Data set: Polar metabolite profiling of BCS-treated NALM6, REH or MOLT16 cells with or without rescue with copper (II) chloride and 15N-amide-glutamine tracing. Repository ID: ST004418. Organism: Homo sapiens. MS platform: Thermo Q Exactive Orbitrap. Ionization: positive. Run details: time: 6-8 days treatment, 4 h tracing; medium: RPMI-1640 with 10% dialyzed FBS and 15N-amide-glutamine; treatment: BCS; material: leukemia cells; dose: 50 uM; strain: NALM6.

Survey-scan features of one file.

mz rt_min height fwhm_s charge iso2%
90.108 4.37 1.7e5 13 - -
286.091 4.37 1.5e5 20 - -
199.072 4.37 9.6e4 30 - -
90.218 4.37 6.7e4 12 - -
335.080 4.37 6.7e4 10 - -
127.039 4.42 1.5e5 19 - -
178.159 4.42 9.4e4 77 - -
335.005 4.42 8.3e4 7 - -
382.981 4.47 9.1e4 49 - -
157.134 4.47 7.4e4 13 - -
453.016 4.47 6.7e4 13 - -
241.155 4.49 2.5e5 32 - -
446.003 4.49 1.9e5 17 - -
90.217 4.49 7.1e4 28 - -
158.191 4.52 1.2e5 48 - -
194.118 4.52 8.5e4 39 - -
445.108 4.52 8.4e4 25 - -
179.093 4.54 5.4e5 6 - -
149.082 4.54 4.4e5 6 - -
156.077 4.54 3.5e5 7 - -
208.119 4.54 2.2e5 10 - -
278.086 4.54 2.0e5 19 - -
141.102 4.54 1.3e5 28 - -
90.547 4.54 9.2e4 12 - -
413.960 4.54 9.1e4 12 - -
112.076 4.54 8.7e4 16 - -
128.034 4.54 8.5e4 17 - -
461.207 4.54 8.5e4 17 - -
243.060 4.54 8.3e4 61 - -
216.087 4.54 7.2e4 13 - -
419.112 4.54 7.1e4 12 - -
403.304 4.54 7.0e4 13 - -
245.095 4.57 1.4e5 70 - -
297.154 4.57 1.1e5 44 - -
306.081 4.57 8.5e4 19 - -
347.107 4.59 1.3e5 22 - -
271.044 4.59 8.5e4 28 - -
193.090 4.59 6.7e4 22 - -
491.983 4.64 3.3e5 189 1 -
576.004 4.64 2.1e5 22 1 -
